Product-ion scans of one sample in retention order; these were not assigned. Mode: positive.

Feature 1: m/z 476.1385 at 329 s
Peak m/z  Abundance
229.0845  23
251.0675  100
252.0703  10
257.0638  9
266.0695  19
269.0778  30
275.0743  7
371.1051  27
380.1082  10
476.1367  7

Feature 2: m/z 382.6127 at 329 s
Peak m/z  Abundance
229.0853  17
248.0575  9
257.0651  25
266.0692  63
275.0750  34
303.0525  23
362.0970  13
371.1046  100
372.1080  8
380.1084  32

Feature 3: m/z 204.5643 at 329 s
Peak m/z  Abundance
152.0265  13
161.2104  14
170.0438  25
172.0274  21
182.0510  34
183.0346  24
184.0559  13
189.1124  15
192.0382  75
193.0573  100

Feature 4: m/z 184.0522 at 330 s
Peak m/z  Abundance
128.0584  14
129.0678  11
141.9567  12
152.0298  25
161.0344  85
163.0319  15
170.0386  100
179.0464  65
182.0479  20
184.0530  26

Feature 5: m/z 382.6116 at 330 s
Peak m/z  Abundance
175.0374  11
211.0717  10
229.0831  19
257.0640  22
266.0686  58
275.0754  38
303.0555  24
371.1035  100
372.1076  17
380.1108  35

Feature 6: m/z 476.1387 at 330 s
Peak m/z  Abundance
229.0863  20
251.0661  100
266.0702  11
269.0782  25
270.0822  5
275.0706  4
303.0514  5
371.1051  8
380.1066  5
476.1370  5

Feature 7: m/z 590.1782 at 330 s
Peak m/z  Abundance
229.0819  34
266.0422  23
266.0704  53
275.0803  19
349.0607  21
361.2349  50
362.0972  36
371.1099  53
476.1400  100
477.1280  21

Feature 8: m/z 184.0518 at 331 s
Peak m/z  Abundance
141.9554  14
143.9806  10
152.0277  29
154.0832  11
159.9705  28
161.0381  75
170.0415  100
172.0343  16
179.0350  33
182.0508  22

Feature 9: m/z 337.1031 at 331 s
Peak m/z  Abundance
134.9968  19
139.9985  27
158.0099  27
176.0210  12
243.0950  10
286.0859  13
294.9200  21
308.9137  9
312.9247  10
337.0996  100

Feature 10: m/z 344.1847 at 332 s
Peak m/z  Abundance
134.0588  11
188.0667  17
189.0533  12
224.1081  9
242.0793  6
242.1164  100
243.1191  13
260.1283  18
261.1285  6
344.1815  69

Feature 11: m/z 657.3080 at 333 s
Peak m/z  Abundance
187.0917  4
227.0860  6
228.0919  6
245.1378  4
267.1193  4
413.1810  18
414.1845  2
453.2114  12
454.2142  4
657.3080  100

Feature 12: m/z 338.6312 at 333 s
Peak m/z  Abundance
116.9851  14
141.0273  16
185.0074  17
199.0373  18
221.0353  15
245.1357  17
256.0817  16
261.0618  30
279.0674  23
337.1015  100

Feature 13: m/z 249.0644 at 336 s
Peak m/z  Abundance
197.0260  37
200.9449  36
206.0516  35
227.0258  33
229.0088  43
230.0479  35
235.0566  69
238.0320  61
238.0555  100
246.0549  57

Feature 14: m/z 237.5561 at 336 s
Peak m/z  Abundance
109.0986  30
167.0136  34
181.0840  31
188.9997  36
190.0287  45
206.0725  30
219.0406  44
230.0413  53
235.0215  33
235.0506  100

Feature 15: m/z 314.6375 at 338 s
Peak m/z  Abundance
129.0697  20
149.0576  24
187.0344  17
206.0790  23
218.1134  19
240.1070  100
249.1153  93
258.1161  30
262.1032  20
300.9927  18

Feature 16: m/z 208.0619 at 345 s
Peak m/z  Abundance
125.9842  30
174.9925  14
184.9708  25
185.0477  37
188.0538  16
194.0516  100
197.0538  29
198.0396  14
206.0599  15
208.0626  80

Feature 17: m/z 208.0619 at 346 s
Peak m/z  Abundance
156.0251  11
167.0354  9
176.0401  22
184.9698  12
185.0465  100
194.0501  74
197.0559  11
199.0606  20
200.0485  15
208.0607  33

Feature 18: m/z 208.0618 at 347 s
Peak m/z  Abundance
125.9868  13
171.0809  10
176.0434  24
185.0456  100
194.0503  76
197.0537  17
198.0707  15
200.0492  29
206.0600  12
208.0641  36

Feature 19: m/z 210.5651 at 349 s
Peak m/z  Abundance
115.0573  11
150.0195  7
167.0379  15
176.0400  25
185.0465  100
185.2295  8
194.0510  80
197.0560  33
199.0535  16
208.0617  54

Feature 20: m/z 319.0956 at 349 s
Peak m/z  Abundance
201.0539  8
219.1752  24
259.0989  29
266.0398  8
281.0764  76
290.0543  12
295.9947  8
296.0845  20
305.0849  100
317.2160  11

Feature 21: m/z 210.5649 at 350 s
Peak m/z  Abundance
84.9590  18
176.0382  20
182.1001  20
185.0468  98
186.9622  18
194.0513  100
195.1090  16
197.0565  45
199.1453  17
208.0549  40

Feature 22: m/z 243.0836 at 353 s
Peak m/z  Abundance
113.9629  40
115.0545  38
131.0516  39
147.0412  37
147.0785  38
159.0381  45
171.0451  37
175.0363  100
191.9387  40
227.0597  88

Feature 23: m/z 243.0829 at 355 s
Peak m/z  Abundance
85.0654  30
153.0723  27
159.0328  25
175.0373  100
179.0024  24
189.0558  55
203.0776  32
219.0762  24
227.0692  37
229.0687  44

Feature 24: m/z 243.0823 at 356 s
Peak m/z  Abundance
136.9297  45
175.0370  77
183.9814  56
187.0339  100
189.0544  98
190.0626  61
198.0993  56
201.0575  61
227.0636  55
229.0847  61

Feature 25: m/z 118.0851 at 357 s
Peak m/z  Abundance
96.5128  6
118.0850  100

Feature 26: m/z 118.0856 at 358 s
Peak m/z  Abundance
102.9411  6
118.0851  100

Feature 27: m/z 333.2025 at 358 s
Peak m/z  Abundance
149.0584  29
151.1003  13
189.0448  11
201.0179  14
257.2525  15
287.0288  13
290.8941  14
311.8658  10
312.0940  11
333.2016  100

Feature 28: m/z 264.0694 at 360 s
Peak m/z  Abundance
162.0603  30
217.0272  47
226.0286  99
234.0479  57
235.0361  100
241.0525  46
244.0349  32
245.0494  44
250.0530  28
253.0614  42

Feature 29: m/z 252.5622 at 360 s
Peak m/z  Abundance
203.0316  24
217.0251  32
226.0318  85
234.0464  19
235.0355  55
239.9384  19
241.0519  20
243.0458  19
245.0465  19
250.0608  100

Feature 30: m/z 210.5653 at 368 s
Peak m/z  Abundance
128.0585  4
143.0853  4
158.0301  5
167.0349  17
176.0411  100
185.0453  83
194.0505  24
197.0540  10
199.0570  8
208.0607  28

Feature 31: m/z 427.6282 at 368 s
Peak m/z  Abundance
217.0850  9
259.0957  18
287.0746  24
296.0789  54
333.0599  12
361.0620  9
379.0680  18
407.1167  19
416.1201  100
425.1268  20

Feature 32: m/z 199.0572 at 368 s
Peak m/z  Abundance
156.9633  16
158.9705  9
167.0372  19
174.9706  36
176.0103  19
176.0399  100
176.9797  9
185.0490  38
188.0496  8
194.0502  38

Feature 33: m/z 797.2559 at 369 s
Peak m/z  Abundance
281.0768  100
282.0803  16
299.0897  23
300.0898  7
323.1103  3
539.1636  42
540.1674  11
541.1738  2

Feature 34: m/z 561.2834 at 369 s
Peak m/z  Abundance
81.0319  7
243.1685  19
259.0957  71
260.0983  7
303.1919  100
304.1579  15
304.1943  15
305.1519  7
483.8147  8
498.5051  6

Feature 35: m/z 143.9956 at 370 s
Peak m/z  Abundance
84.9582  7
122.0188  100
125.0232  8
125.0754  11
125.9865  9
129.0598  12
143.9943  11

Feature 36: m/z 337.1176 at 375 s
Peak m/z  Abundance
85.0682  4
99.0777  3
125.0149  21
126.0195  4
127.0100  7
159.1159  6
175.1439  3
217.1575  6
236.1740  4
337.1180  100

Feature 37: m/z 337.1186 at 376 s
Peak m/z  Abundance
125.0143  38
175.1175  7
196.9987  5
200.9467  6
217.1626  8
235.1669  7
237.1425  6
295.1001  5
312.9262  5
337.1157  100

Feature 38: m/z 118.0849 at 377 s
Peak m/z  Abundance
104.0359  7
118.0859  100

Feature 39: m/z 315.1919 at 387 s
Peak m/z  Abundance
149.0605  47
195.0815  10
205.1156  11
220.0343  11
255.1089  12
261.1417  15
294.1345  12
311.9121  15
313.1074  12
315.1888  100

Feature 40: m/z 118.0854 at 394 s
Peak m/z  Abundance
78.9949  16
100.0264  11
108.0158  10
118.0841  100

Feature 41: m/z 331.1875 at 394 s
Peak m/z  Abundance
121.0872  12
199.0714  11
204.9540  11
227.0639  28
228.0732  10
258.9253  11
269.9227  11
301.8956  12
308.9130  9
331.1881  100

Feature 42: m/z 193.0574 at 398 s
Peak m/z  Abundance
135.0411  49
149.9402  31
152.0115  32
152.9412  33
160.0680  41
169.0512  42
178.0582  100
187.0601  73
189.0600  31
190.0758  46

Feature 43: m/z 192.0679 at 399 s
Peak m/z  Abundance
116.9702  21
137.9335  48
139.0553  23
164.1620  28
169.0502  24
172.0849  24
178.0571  100
179.0576  34
187.0613  56
187.9201  37

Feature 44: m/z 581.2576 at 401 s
Peak m/z  Abundance
191.0757  3
316.8727  2
335.3572  3
355.1375  5
395.1606  2
485.7733  2
512.8494  2
579.1674  2
579.2545  12
581.2573  100

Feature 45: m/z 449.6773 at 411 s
Peak m/z  Abundance
84.0442  16
130.0493  19
131.0520  7
236.1189  7
243.0410  11
252.0978  8
282.1149  10
289.1158  7
441.1701  8
449.6768  100

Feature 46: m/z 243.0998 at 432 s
Peak m/z  Abundance
131.0529  31
159.0077  15
173.0575  15
185.0572  15
189.0591  40
200.0771  12
215.0684  17
219.0585  18
229.0855  21
243.0973  100

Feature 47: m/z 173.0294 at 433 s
Peak m/z  Abundance
84.9611  8
88.0109  9
130.0393  10
133.9783  10
143.9952  15
150.0135  100
151.0134  7
152.0110  7
162.9611  10
168.0221  9

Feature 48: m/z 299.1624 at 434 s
Peak m/z  Abundance
179.0441  12
187.0379  100
201.0508  11
221.9257  10
240.9306  11
243.1062  19
248.9378  21
255.0954  14
266.9438  11
299.1604  57

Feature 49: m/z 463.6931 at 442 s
Peak m/z  Abundance
84.0411  20
130.0491  66
229.0916  18
242.1520  16
331.3710  18
433.6862  17
455.1813  26
460.2219  18
461.2448  19
463.6867  100

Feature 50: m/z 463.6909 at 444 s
Peak m/z  Abundance
84.0433  11
130.0467  10
139.0612  7
243.1191  7
335.2685  10
375.4302  6
447.6637  7
455.1753  7
459.2203  16
463.6903  100

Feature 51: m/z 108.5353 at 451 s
Peak m/z  Abundance
86.9992  71
93.0313  100
96.0110  83

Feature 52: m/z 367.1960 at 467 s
Peak m/z  Abundance
98.9776  16
124.9379  19
142.9450  16
163.1015  14
258.9158  20
293.3264  16
325.0821  14
339.3940  14
350.7289  14
367.1985  100

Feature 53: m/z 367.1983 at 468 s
Peak m/z  Abundance
97.1005  15
98.9825  44
124.9102  17
172.9714  19
200.9677  16
203.1568  16
308.9074  16
325.3912  17
344.0488  20
367.2001  100

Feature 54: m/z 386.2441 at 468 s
Peak m/z  Abundance
120.9654  8
233.0935  25
242.0665  5
299.9832  5
331.0813  6
339.2021  6
345.2148  100
346.2171  27
363.2245  22
364.2365  10

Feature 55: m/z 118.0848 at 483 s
Peak m/z  Abundance
76.9323  5
90.0925  5
108.0262  9
118.0859  100

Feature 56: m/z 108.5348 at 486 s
Peak m/z  Abundance
87.0026  100
93.0423  69
98.0127  77

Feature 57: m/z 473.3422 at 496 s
Peak m/z  Abundance
127.0306  8
196.1026  9
277.0201  7
327.8831  7
336.9109  8
342.3382  9
357.8631  9
435.2993  9
457.8085  8
473.3457  100

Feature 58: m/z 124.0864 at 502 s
Peak m/z  Abundance
84.9594  11
102.9670  2
124.0853  100

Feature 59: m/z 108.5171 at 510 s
Peak m/z  Abundance
87.0009  12
96.0109  38
98.5122  100

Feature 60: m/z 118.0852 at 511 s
Peak m/z  Abundance
113.9654  4
118.0843  100

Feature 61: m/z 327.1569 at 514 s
Peak m/z  Abundance
101.0692  12
121.0260  11
123.1140  12
230.9395  14
267.0997  12
271.0862  15
271.9238  14
297.1075  16
325.1439  12
327.1552  100

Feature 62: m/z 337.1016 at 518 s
Peak m/z  Abundance
221.9138  9
227.8938  9
250.9239  12
291.9115  10
292.8902  11
296.9042  9
310.8692  11
318.9191  12
335.2313  9
337.1041  100

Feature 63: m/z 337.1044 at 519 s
Peak m/z  Abundance
83.0194  7
139.0389  9
248.9249  8
275.2097  9
289.0878  10
301.9091  9
306.6782  9
308.9069  10
315.1047  10
337.1027  100

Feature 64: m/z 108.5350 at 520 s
Peak m/z  Abundance
87.0015  25
88.0230  20
95.0094  16
96.0098  100
97.9738  14
98.0099  25
99.0107  22

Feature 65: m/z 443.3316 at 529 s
Peak m/z  Abundance
159.0405  6
179.9923  5
258.9123  8
300.9488  7
326.9457  6
329.8816  7
390.8970  7
403.1877  33
441.1187  7
443.3354  100

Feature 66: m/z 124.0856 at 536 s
Peak m/z  Abundance
84.9609  30
102.9662  7
109.0331  5
124.0842  100

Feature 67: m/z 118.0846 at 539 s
Peak m/z  Abundance
76.9209  5
81.9222  4
96.9935  6
107.0564  9
118.0843  100

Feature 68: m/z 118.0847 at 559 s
Peak m/z  Abundance
74.9362  3
76.9349  4
94.9437  3
118.0851  100

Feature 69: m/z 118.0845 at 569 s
Peak m/z  Abundance
94.9432  5
109.0215  10
118.0848  100

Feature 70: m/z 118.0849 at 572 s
Peak m/z  Abundance
74.9300  8
76.9302  7
103.9539  10
118.0849  100

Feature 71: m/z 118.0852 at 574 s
Peak m/z  Abundance
117.9577  10
117.9830  4
118.0619  7
118.0850  100

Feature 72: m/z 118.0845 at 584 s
Peak m/z  Abundance
76.9344  5
81.9100  6
92.9457  5
94.9437  10
118.0851  100

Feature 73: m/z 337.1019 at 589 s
Peak m/z  Abundance
184.8838  7
245.9163  9
268.9777  10
270.8794  11
277.2885  9
280.8840  11
283.8889  8
311.1018  9
313.8683  9
337.1024  100

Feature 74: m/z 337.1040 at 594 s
Peak m/z  Abundance
156.8873  12
184.8876  12
194.9072  12
214.9142  10
300.9040  10
310.3866  17
312.3685  12
312.8652  14
312.9178  11
337.1063  100

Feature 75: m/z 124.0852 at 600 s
Peak m/z  Abundance
82.0647  4
83.0629  3
84.9344  4
84.9583  3
96.0785  4
102.9718  4
124.0854  100

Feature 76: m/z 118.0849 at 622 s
Peak m/z  Abundance
76.9336  5
94.9451  3
118.0850  100

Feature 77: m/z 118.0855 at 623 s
Peak m/z  Abundance
116.9729  15
117.0735  6
117.9586  25
117.9814  4
118.0541  5
118.0839  100

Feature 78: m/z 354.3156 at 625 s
Peak m/z  Abundance
131.0861  11
311.0918  7
313.2924  24
313.3244  7
329.8887  13
331.2474  11
331.3019  94
332.3032  17
350.3170  12
354.3156  100

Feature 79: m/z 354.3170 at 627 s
Peak m/z  Abundance
85.0988  12
113.1295  9
131.0865  10
230.8910  10
330.8898  10
331.2990  66
332.3068  12
337.0963  10
352.1262  14
354.3155  100

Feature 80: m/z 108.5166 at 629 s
Peak m/z  Abundance
86.5067  11
95.1414  4
95.4216  6
95.5087  12
96.0305  10
98.0139  30
98.5074  8
108.5174  100

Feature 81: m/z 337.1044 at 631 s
Peak m/z  Abundance
79.0530  9
135.0042  14
136.9814  9
189.0361  16
215.8949  11
270.8831  7
313.8508  10
326.8918  10
331.2121  7
337.1010  100

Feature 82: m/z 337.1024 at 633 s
Peak m/z  Abundance
114.0930  12
115.9645  12
193.0588  10
202.1012  8
249.9228  10
296.0931  8
308.9098  9
315.0097  9
330.8981  10
337.0995  100

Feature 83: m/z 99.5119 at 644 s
Peak m/z  Abundance
78.9983  64
79.0154  60
97.0081  100
97.0283  40
98.0085  43

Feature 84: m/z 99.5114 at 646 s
Peak m/z  Abundance
88.0035  31
96.5083  11
97.0094  62
99.5098  100

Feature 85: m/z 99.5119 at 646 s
Peak m/z  Abundance
86.5086  25
92.9487  11
97.0091  100
99.5114  41

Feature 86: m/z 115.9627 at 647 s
Peak m/z  Abundance
92.9387  8
115.9614  100

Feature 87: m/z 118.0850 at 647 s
Peak m/z  Abundance
76.9307  7
85.9456  9
104.9385  5
118.0829  100

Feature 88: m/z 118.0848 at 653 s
Peak m/z  Abundance
94.9398  5
118.0851  100

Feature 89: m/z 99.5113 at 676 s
Peak m/z  Abundance
74.9359  16
87.0099  23
88.0022  56
89.0035  39
97.0087  100
97.0362  11
98.0057  50

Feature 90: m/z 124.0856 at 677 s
Peak m/z  Abundance
83.0589  2
107.0478  1
111.9444  1
115.9612  2
116.9717  3
124.0850  100

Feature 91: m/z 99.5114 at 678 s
Peak m/z  Abundance
74.9369  32
79.0174  39
88.0060  55
97.0082  100

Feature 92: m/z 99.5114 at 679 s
Peak m/z  Abundance
79.1139  26
88.0068  81
88.0607  19
96.0140  39
97.0089  100

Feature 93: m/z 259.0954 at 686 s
Peak m/z  Abundance
119.9604  9
153.0563  9
217.0446  22
228.9183  8
229.0449  22
229.8961  16
233.8970  11
235.8922  9
252.9091  11
259.0927  100

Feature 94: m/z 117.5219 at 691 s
Peak m/z  Abundance
76.9314  100
94.9427  51

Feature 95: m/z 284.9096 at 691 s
Peak m/z  Abundance
116.9663  12
210.8837  16
228.8896  21
238.8725  19
243.8876  14
253.8996  12
261.8909  51
262.8939  13
263.8887  37
279.9034  100

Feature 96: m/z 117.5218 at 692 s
Peak m/z  Abundance
94.9426  100

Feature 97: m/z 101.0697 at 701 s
Peak m/z  Abundance
88.9966  7
97.0097  9
98.0064  26
98.9963  9
101.0699  100

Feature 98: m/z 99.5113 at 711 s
Peak m/z  Abundance
88.0006  15
97.0078  67
99.5127  100

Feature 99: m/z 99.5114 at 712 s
Peak m/z  Abundance
74.9352  11
88.0045  47
97.0087  100

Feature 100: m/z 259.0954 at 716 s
Peak m/z  Abundance
90.9794  13
143.0866  9
186.9976  8
205.0454  13
217.0500  19
229.0450  21
235.8911  16
243.0607  15
256.8893  8
259.0934  100

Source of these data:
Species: Citrus sinensis
Mass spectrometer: maXis 4G
Preparation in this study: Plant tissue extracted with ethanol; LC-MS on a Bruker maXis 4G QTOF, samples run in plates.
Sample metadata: genotype: rootstock: Cleopatra Mandarin; hlb disease rating: 3; strain: Temple; material: Budwood
Project: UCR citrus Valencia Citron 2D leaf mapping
